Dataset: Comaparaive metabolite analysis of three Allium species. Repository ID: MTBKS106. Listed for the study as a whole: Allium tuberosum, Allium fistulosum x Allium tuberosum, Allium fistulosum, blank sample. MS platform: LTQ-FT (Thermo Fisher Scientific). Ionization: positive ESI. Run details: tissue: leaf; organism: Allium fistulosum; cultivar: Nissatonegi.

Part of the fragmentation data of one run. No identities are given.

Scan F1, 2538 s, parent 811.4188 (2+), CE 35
INTENSE	736.595, 680.117
MODERATE	1164.526, 787.943, 737.555, 722.608, 666.051
FAINT	1222.517, 1221.539, 1166.570, 1165.574, 1066.560, 1065.508, 994.466, 801.682, 793.611, 792.860, 788.621, 728.017, 723.530, 681.021, 667.096

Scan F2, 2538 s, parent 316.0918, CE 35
INTENSE	294.856, 287.711, 273.160, 270.729, 261.145
MODERATE	313.958, 307.717, 300.764, 299.676, 288.977, 279.776, 265.001, 259.296, 249.992, 229.027, 221.227, 205.086, 199.130, 194.048, 185.236, 178.199, 161.050

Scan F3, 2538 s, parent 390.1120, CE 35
INTENSE	372.280, 371.420, 308.018
MODERATE	382.845, 376.063, 374.897, 362.292, 348.993, 347.004, 344.180, 335.275, 322.239, 317.106, 165.048, 164.152, 137.095
FAINT	361.227, 357.677, 353.011, 281.089, 270.779, 243.134

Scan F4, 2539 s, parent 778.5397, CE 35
INTENSE	760.379, 759.481, 746.791, 731.933, 500.277
MODERATE	770.127, 761.487, 750.649, 742.066, 706.582, 704.289, 698.232, 658.237, 636.529, 611.169, 595.568, 564.673, 556.999, 518.237, 504.875, 373.254, 324.946

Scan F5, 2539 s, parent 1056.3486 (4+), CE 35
INTENSE	1271.855, 918.423
MODERATE	1259.911, 1259.084, 1238.818, 1227.539, 1194.110, 1124.000, 904.875, 853.188
FAINT	1978.681, 1406.608, 1367.641, 1307.640, 1300.364, 1272.598, 1265.587, 1210.427, 1194.727, 975.877, 896.326, 508.510

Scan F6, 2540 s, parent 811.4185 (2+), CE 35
INTENSE	736.571, 680.083
MODERATE	1165.542, 1164.524, 788.512, 737.485, 722.671
FAINT	1222.701, 1221.633, 1066.474, 1065.424, 994.419, 801.448, 794.094, 793.252, 787.863, 727.692, 723.669, 681.064, 666.529, 665.839, 308.124

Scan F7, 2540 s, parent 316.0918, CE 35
INTENSE	301.289, 298.303, 272.981, 261.010
MODERATE	308.959, 300.047, 293.730, 279.088, 270.149, 248.186, 219.240, 189.052
FAINT	302.186, 275.037, 272.151, 269.211, 260.013, 250.968, 245.311, 174.082, 150.840, 93.016

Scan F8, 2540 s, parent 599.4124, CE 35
INTENSE	581.341, 507.316, 391.406, 221.100
MODERATE	427.341, 419.293, 365.438, 299.277, 247.206, 203.238
FAINT	563.554, 543.435, 525.451, 453.347, 441.304, 373.311, 327.336, 287.251, 235.230, 211.158, 209.103, 207.261

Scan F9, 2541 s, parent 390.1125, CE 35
INTENSE	372.426, 369.190, 360.767, 354.190, 343.334, 307.934, 165.141, 164.187
MODERATE	381.989, 380.823, 375.959, 363.716, 362.799, 346.211, 344.294, 337.058, 334.995, 334.107, 330.303, 317.679, 205.038, 137.130

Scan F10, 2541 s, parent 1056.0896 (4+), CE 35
INTENSE	1271.737, 1246.430, 853.302
MODERATE	1506.503, 1471.207, 1318.400, 1301.319, 1281.901, 1239.254, 1227.762, 1215.853, 1194.084, 1185.095, 1010.410, 1005.123, 949.449, 922.418, 918.952, 854.767, 787.795, 770.113, 409.437

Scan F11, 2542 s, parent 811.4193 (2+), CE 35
INTENSE	736.615, 680.054
MODERATE	1165.529, 1164.546, 788.146, 737.523, 722.574, 680.993
FAINT	1222.637, 1221.631, 1166.542, 1066.464, 1065.453, 994.445, 801.701, 793.569, 792.797, 788.917, 727.760, 666.482, 665.782, 308.309

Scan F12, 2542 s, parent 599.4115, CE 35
INTENSE	581.354, 507.360, 391.204, 221.144
MODERATE	427.311, 419.365, 299.253, 203.135
FAINT	563.327, 543.351, 453.365, 441.330, 413.238, 373.462, 365.345, 327.365, 287.126, 247.131, 211.243, 209.152, 207.149, 183.089

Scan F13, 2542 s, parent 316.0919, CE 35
INTENSE	307.724, 294.055, 287.810, 283.268, 273.021, 271.247, 261.005, 258.220
MODERATE	302.046, 290.130, 286.874, 276.279, 270.060, 250.163, 248.183, 246.152, 243.889, 221.095, 204.135, 185.214, 158.888, 135.157

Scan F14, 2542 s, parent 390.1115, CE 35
INTENSE	372.345, 362.273, 348.883, 332.941, 322.134, 308.113, 165.122
MODERATE	382.135, 375.856, 374.957, 355.283, 353.124, 347.014, 344.734, 335.117, 334.115, 331.126, 320.321, 317.750, 297.735, 292.872, 137.095

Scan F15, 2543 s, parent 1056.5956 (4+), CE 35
INTENSE	1977.615, 1415.625, 1344.282, 1300.572, 1271.788, 1215.588, 1193.491, 918.488
MODERATE	1867.821, 1707.801, 1506.324, 1375.669, 1366.634, 1259.273, 1250.191, 1238.406, 1214.953, 1194.391, 1184.630, 844.850, 803.464, 409.205

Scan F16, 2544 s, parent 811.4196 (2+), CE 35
INTENSE	736.603, 680.085
MODERATE	1165.541, 1164.581, 788.560, 737.474, 722.556, 666.055
FAINT	1222.615, 1221.539, 1166.532, 1066.495, 1065.474, 994.481, 801.717, 793.635, 792.762, 787.839, 728.557, 727.680, 680.947, 666.966

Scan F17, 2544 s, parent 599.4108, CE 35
INTENSE	581.396, 507.264, 221.109
MODERATE	563.363, 427.240, 419.357, 391.383, 299.262, 247.209, 203.209
FAINT	543.258, 525.466, 453.318, 373.305, 365.308, 313.291, 287.214, 209.218, 207.177, 191.243, 183.210, 181.184

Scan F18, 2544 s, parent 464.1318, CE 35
INTENSE	454.702, 446.447, 417.908, 209.100, 208.022, 195.165, 194.230
MODERATE	455.427, 449.024, 445.479, 436.233, 432.373, 427.372, 408.071, 406.110, 357.293, 353.125, 343.305, 333.362, 288.007, 210.060, 193.156

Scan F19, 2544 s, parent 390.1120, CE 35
INTENSE	372.350, 371.389, 366.712, 307.885, 164.073
MODERATE	382.428, 375.701, 363.710, 354.139, 348.728, 343.047, 333.795, 330.349, 321.821, 317.246, 298.344, 272.094, 165.139, 137.065
FAINT	297.213, 291.056, 216.936

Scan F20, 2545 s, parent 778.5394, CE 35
INTENSE	760.252, 742.331, 647.117, 579.659, 518.448, 504.966, 503.573, 500.374, 431.129, 341.160
MODERATE	761.058, 656.225, 637.526, 557.167, 430.065, 429.139, 389.225, 372.103, 366.065, 327.338, 325.125, 281.025

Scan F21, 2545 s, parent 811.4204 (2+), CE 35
INTENSE	736.614, 680.088
MODERATE	1165.546, 1164.519, 788.560, 787.886, 737.571, 680.971, 666.068
FAINT	1222.544, 1221.524, 1066.495, 1065.446, 994.556, 801.954, 794.066, 793.202, 727.691, 723.104, 722.391, 671.495, 308.158

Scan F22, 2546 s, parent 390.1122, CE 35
INTENSE	372.386, 371.442, 322.263, 308.073, 165.138, 164.199
MODERATE	376.041, 375.306, 365.073, 360.387, 349.314, 344.238, 330.810, 316.191, 289.885, 286.349
FAINT	373.219, 367.122, 362.895, 358.306, 285.237, 255.109

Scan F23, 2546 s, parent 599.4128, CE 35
INTENSE	581.492, 507.427, 391.214, 221.140
MODERATE	563.513, 427.327, 419.350, 299.264, 287.211, 247.216, 203.163
FAINT	543.247, 441.193, 413.299, 387.359, 373.427, 365.365, 347.337, 313.284, 263.300, 209.127, 207.213

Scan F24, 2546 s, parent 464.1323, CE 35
INTENSE	446.230, 445.344, 209.057, 195.026
MODERATE	454.981, 440.815, 436.206, 428.151, 423.361, 422.686, 349.338, 324.847, 250.938, 208.199, 194.062, 193.064, 192.235
FAINT	430.266, 417.768, 391.096, 282.074, 211.094

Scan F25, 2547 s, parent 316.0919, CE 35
INTENSE	288.113, 286.115, 261.044, 240.101, 210.935, 177.089, 174.981
MODERATE	294.068, 286.718, 279.071, 273.078, 264.898, 262.929, 257.220, 250.984, 243.936, 232.196, 213.197, 204.057, 192.176, 187.100, 132.891

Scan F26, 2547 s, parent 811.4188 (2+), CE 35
INTENSE	736.581, 680.093
MODERATE	1164.546, 788.120, 737.438
FAINT	1222.695, 1221.633, 1166.579, 1165.576, 1066.424, 1065.461, 994.421, 801.672, 793.641, 792.738, 789.174, 728.177, 723.705, 722.675, 680.995, 666.650, 665.895

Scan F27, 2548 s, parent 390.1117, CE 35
INTENSE	374.760, 372.278, 307.957
MODERATE	375.919, 371.347, 368.447, 348.790, 347.344, 344.385, 334.964, 332.345, 321.702, 297.843, 193.170, 181.146, 164.964, 164.164, 137.111
FAINT	382.384, 380.803, 317.941, 251.101

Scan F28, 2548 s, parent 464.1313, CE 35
INTENSE	454.543, 446.333, 445.376, 428.040, 324.749, 209.063, 208.169, 195.095, 194.092
MODERATE	448.787, 447.239, 422.951, 420.183, 401.391, 394.351, 350.312, 267.183, 243.150, 227.037, 211.105, 195.954, 193.132

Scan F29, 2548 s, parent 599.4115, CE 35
INTENSE	581.550, 507.273, 391.241, 221.185
MODERATE	563.509, 427.270, 377.310, 365.303, 339.340, 299.186, 287.213, 247.285, 203.215
FAINT	431.348, 419.505, 387.330, 385.263, 364.414, 261.122, 223.258, 195.168, 181.151

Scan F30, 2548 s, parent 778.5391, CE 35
INTENSE	761.500, 760.406, 754.287, 741.822, 518.427, 500.319
MODERATE	770.459, 763.684, 743.581, 742.670, 732.120, 707.435, 666.915, 636.698, 615.699, 577.484, 561.222, 558.342, 521.633, 370.912, 282.096
FAINT	629.958

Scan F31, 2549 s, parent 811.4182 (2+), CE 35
INTENSE	736.575, 680.551, 679.844
MODERATE	1165.611, 1164.584, 788.172, 737.571, 722.618, 666.084
FAINT	1222.567, 1221.598, 1166.581, 1066.484, 1065.520, 994.512, 802.186, 801.310, 794.166, 793.283, 789.138, 727.735, 666.888

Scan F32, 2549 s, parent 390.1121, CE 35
INTENSE	372.354, 308.086
MODERATE	376.018, 371.454, 361.911, 353.016, 349.270, 165.085, 164.096
FAINT	380.718, 375.047, 369.332, 356.675, 350.210, 321.838, 318.068, 317.159, 305.973, 284.281, 254.242, 246.810, 219.925

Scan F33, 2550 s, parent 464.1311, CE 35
INTENSE	446.448, 445.421, 209.145, 194.987
MODERATE	458.426, 455.023, 448.866, 436.274, 427.407, 418.437, 405.028, 400.205, 324.168, 227.110, 226.141, 211.133, 210.147, 206.989, 193.960
FAINT	424.945, 370.447, 324.874

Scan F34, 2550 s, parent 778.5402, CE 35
INTENSE	761.347, 760.419, 759.593, 746.257, 505.182, 500.387
MODERATE	762.858, 749.698, 742.771, 736.879, 720.147, 705.299, 637.466, 636.490, 632.922, 619.331, 617.552, 576.662, 518.442, 507.314
FAINT	325.110, 324.161

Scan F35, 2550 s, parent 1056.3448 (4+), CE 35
INTENSE	1272.236, 1238.624, 919.201, 918.473
MODERATE	1878.757, 1736.834, 1569.730, 1514.727, 1507.315, 1319.213, 1301.081, 1271.463, 1215.225, 1194.648, 1071.653, 1014.563, 989.357, 852.995, 822.940, 706.894, 508.104, 409.324

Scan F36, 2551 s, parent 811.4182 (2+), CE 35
INTENSE	736.588
MODERATE	1164.545, 788.641, 737.559, 680.641, 679.883, 666.018
FAINT	1222.578, 1221.562, 1166.517, 1165.528, 1066.538, 1065.522, 994.537, 801.727, 794.087, 793.185, 787.863, 728.168, 723.024, 722.370, 666.985

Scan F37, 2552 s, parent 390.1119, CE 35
INTENSE	375.753, 372.325, 371.159, 308.085
MODERATE	383.255, 374.845, 365.997, 361.039, 357.141, 348.901, 346.835, 322.098, 317.327, 304.828, 269.992, 237.227, 165.084, 164.139
FAINT	358.412, 328.123, 219.952, 179.994

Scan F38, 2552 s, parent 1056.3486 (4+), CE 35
INTENSE	1301.059, 1272.301, 1271.478, 1239.264, 1238.639, 1193.729, 918.312, 853.235, 409.225
MODERATE	1978.658, 1808.168, 1736.724, 1499.130, 1415.581, 1274.586, 1262.726, 1259.840, 1072.879, 855.086, 854.292, 579.571, 508.761

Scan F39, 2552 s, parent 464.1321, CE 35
INTENSE	446.213, 445.360, 210.148, 209.145, 208.256, 195.076
MODERATE	454.709, 448.984, 431.910, 427.469, 420.843, 416.027, 415.236, 393.227, 371.845, 267.330
FAINT	444.226, 441.681, 435.157, 413.757, 276.144, 194.129

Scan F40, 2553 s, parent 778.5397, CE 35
INTENSE	760.516, 759.621, 742.269, 595.726, 518.317, 505.055, 503.880, 500.439, 283.091, 281.130
MODERATE	771.322, 768.904, 761.784, 755.117, 732.141, 699.958, 684.738, 558.245, 501.188, 481.036, 372.959, 282.148

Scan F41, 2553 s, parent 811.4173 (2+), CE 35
INTENSE	736.581, 680.104
MODERATE	1165.520, 1164.536, 793.491, 788.173, 737.480, 722.650
FAINT	1222.618, 1221.619, 1166.515, 1066.539, 1065.447, 994.538, 801.662, 789.154, 728.508, 727.679, 681.074, 667.140, 666.408, 665.808

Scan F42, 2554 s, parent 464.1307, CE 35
INTENSE	446.354, 445.312, 209.090, 208.138, 195.086, 193.931
MODERATE	461.129, 455.130, 449.985, 448.992, 441.958, 431.220, 427.804, 418.135, 414.922, 375.959, 267.233, 226.944, 211.066, 207.044, 196.022, 193.010

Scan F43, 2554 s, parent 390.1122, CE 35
INTENSE	380.939, 374.845, 372.350, 371.447, 307.920
MODERATE	345.925, 331.232, 322.044, 192.107, 165.098, 164.101, 137.084
FAINT	366.729, 363.899, 353.213, 352.094, 347.406, 334.086, 333.083, 315.364, 306.291, 290.945

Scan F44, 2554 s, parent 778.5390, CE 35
INTENSE	760.242, 741.999, 518.364, 500.402
MODERATE	769.000, 765.863, 761.435, 743.566, 714.735, 705.321, 646.776, 637.738, 619.335, 595.577, 524.331, 498.529, 458.134, 428.675, 283.148, 282.039, 269.236, 267.882

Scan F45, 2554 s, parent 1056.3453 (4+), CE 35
INTENSE	1807.700, 1589.918, 982.104, 974.084, 948.651, 933.560, 918.368, 682.033, 579.278
MODERATE	1456.709, 1037.357, 962.455, 814.508, 801.297, 682.838

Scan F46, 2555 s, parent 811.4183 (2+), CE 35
INTENSE	736.580
MODERATE	1164.508, 788.135, 737.498, 722.634, 680.523, 679.879
FAINT	1222.661, 1221.588, 1165.540, 1066.448, 1065.492, 994.466, 801.710, 794.451, 793.617, 792.875, 789.020, 727.764, 723.578, 666.573, 665.775

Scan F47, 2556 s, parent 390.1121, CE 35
INTENSE	376.068, 372.335, 371.369, 321.992, 308.066
MODERATE	375.078, 373.211, 361.932, 346.299, 344.131, 318.274, 312.204, 300.800, 251.058, 165.139, 164.198, 137.092, 131.025
FAINT	360.160, 358.374, 292.111, 243.301

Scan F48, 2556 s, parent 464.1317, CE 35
INTENSE	446.214, 445.308, 209.068, 195.066, 193.994
MODERATE	452.864, 447.300, 440.751, 418.013, 391.328, 324.715, 288.234, 267.048, 227.139, 211.053, 210.149, 208.034, 192.973
FAINT	454.153, 451.985, 450.348, 436.183

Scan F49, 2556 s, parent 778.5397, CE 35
INTENSE	761.358, 760.459, 759.696, 742.684, 740.925, 731.590, 558.963, 505.141, 500.405, 446.832, 445.831
MODERATE	736.143, 718.469, 711.889, 700.108, 693.438, 633.104, 520.204, 457.348, 404.100, 282.170, 252.892

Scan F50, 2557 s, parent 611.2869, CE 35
INTENSE	578.248, 449.209, 448.185, 398.211, 397.205
MODERATE	450.285, 437.186, 399.238, 369.217, 366.234, 195.095
FAINT	593.398, 592.302, 579.321, 438.217, 436.189, 435.243, 368.188, 365.197, 237.072, 236.107, 196.166

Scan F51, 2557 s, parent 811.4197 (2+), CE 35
INTENSE	736.617, 680.101
MODERATE	1165.540, 1164.496, 788.114, 737.586, 722.663, 681.098
FAINT	1222.566, 1221.544, 1166.549, 1066.518, 1065.509, 994.434, 801.747, 793.221, 789.146, 727.773, 723.470, 666.512, 665.771, 456.218

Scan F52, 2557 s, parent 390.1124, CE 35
INTENSE	307.979
MODERATE	375.967, 374.919, 374.106, 367.851, 361.663, 347.749, 325.272, 165.115
FAINT	348.941, 343.862, 330.659, 328.343, 322.001, 316.107, 291.101, 282.104, 264.239, 252.033, 235.162, 138.096, 137.156

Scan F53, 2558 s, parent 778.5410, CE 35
INTENSE	761.565, 760.392, 759.226, 755.739, 735.539, 632.509, 518.290, 500.437, 426.426, 423.945, 371.057, 341.135
MODERATE	754.992, 703.841, 646.970, 637.348, 616.165, 557.050, 522.238, 465.525, 388.037, 282.027

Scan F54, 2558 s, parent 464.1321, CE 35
INTENSE	446.350, 445.461, 211.202, 209.112, 195.129, 194.194
MODERATE	455.421, 447.489, 441.011, 427.986, 423.129, 407.109, 382.881, 324.072, 227.049, 210.112, 207.138, 193.044, 184.049
FAINT	449.101, 405.067, 352.106

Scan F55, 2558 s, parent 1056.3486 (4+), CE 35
INTENSE	1271.774
MODERATE	1250.315, 918.554, 508.306, 409.243
FAINT	1977.570, 1722.270, 1506.958, 1422.349, 1400.406, 1307.395, 1214.941, 1194.902, 1194.140, 1176.181, 1148.368, 1086.960, 964.530, 853.171, 788.644, 785.414, 777.454

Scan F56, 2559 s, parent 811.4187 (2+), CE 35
INTENSE	736.590, 680.585
MODERATE	1165.537, 1164.521, 788.091, 737.497, 679.808
FAINT	1222.568, 1221.535, 1066.499, 1065.473, 995.549, 994.435, 802.023, 793.699, 792.965, 788.995, 727.721, 723.101, 722.381, 666.683, 665.826

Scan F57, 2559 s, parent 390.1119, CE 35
INTENSE	372.164, 371.341, 307.921
MODERATE	384.388, 376.002, 374.931, 364.090, 360.746, 347.313, 346.120, 340.216, 338.225, 321.982, 311.113, 279.058, 178.030, 174.153, 166.096, 164.168, 153.196, 137.130, 119.064

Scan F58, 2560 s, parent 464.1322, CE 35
INTENSE	454.871, 446.227, 445.370, 209.071, 195.056
MODERATE	449.125, 441.112, 432.222, 427.330, 422.656, 420.389, 418.347, 408.978, 404.374, 288.211, 207.986, 207.043, 196.174, 193.968, 193.092
FAINT	406.951, 227.029

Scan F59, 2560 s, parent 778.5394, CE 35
INTENSE	760.288, 635.898, 518.322, 500.415, 281.118
MODERATE	761.474, 742.602, 732.444, 728.036, 713.081, 704.467, 698.382, 691.303, 684.736, 633.057, 599.755, 504.950, 432.095, 268.275
FAINT	544.007, 446.819, 239.204

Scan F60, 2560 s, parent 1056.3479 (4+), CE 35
INTENSE	1271.733, 1214.998, 409.309
MODERATE	1978.898, 1350.114, 1343.512, 1300.490, 1272.781, 1259.884, 1238.680, 1228.226, 1210.671, 1194.114, 1113.625, 1073.361, 1014.086, 964.598, 918.462, 891.263, 809.314, 778.514, 650.174

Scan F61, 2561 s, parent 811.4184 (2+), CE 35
INTENSE	736.608
MODERATE	1164.541, 788.145, 737.655, 722.701, 680.509, 679.790
FAINT	1222.540, 1221.558, 1166.499, 1165.612, 1066.612, 1065.476, 994.438, 801.701, 793.996, 793.230, 788.923, 727.883, 723.591, 666.492, 665.794

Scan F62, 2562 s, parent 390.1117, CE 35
INTENSE	374.776, 372.324, 307.878
MODERATE	382.279, 354.161, 343.942, 321.945, 298.017, 165.159, 163.884
FAINT	380.766, 352.396, 345.031, 330.888, 326.237, 316.170, 311.301, 299.021, 287.263, 282.245, 259.183, 257.140

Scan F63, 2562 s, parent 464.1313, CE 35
INTENSE	446.383, 445.445, 208.992, 195.140
MODERATE	454.933, 448.798, 447.804, 444.132, 431.966, 418.081, 408.159, 400.025, 324.206, 267.005, 226.984, 211.148, 210.024, 207.137, 193.233
FAINT	288.123, 212.017, 194.151
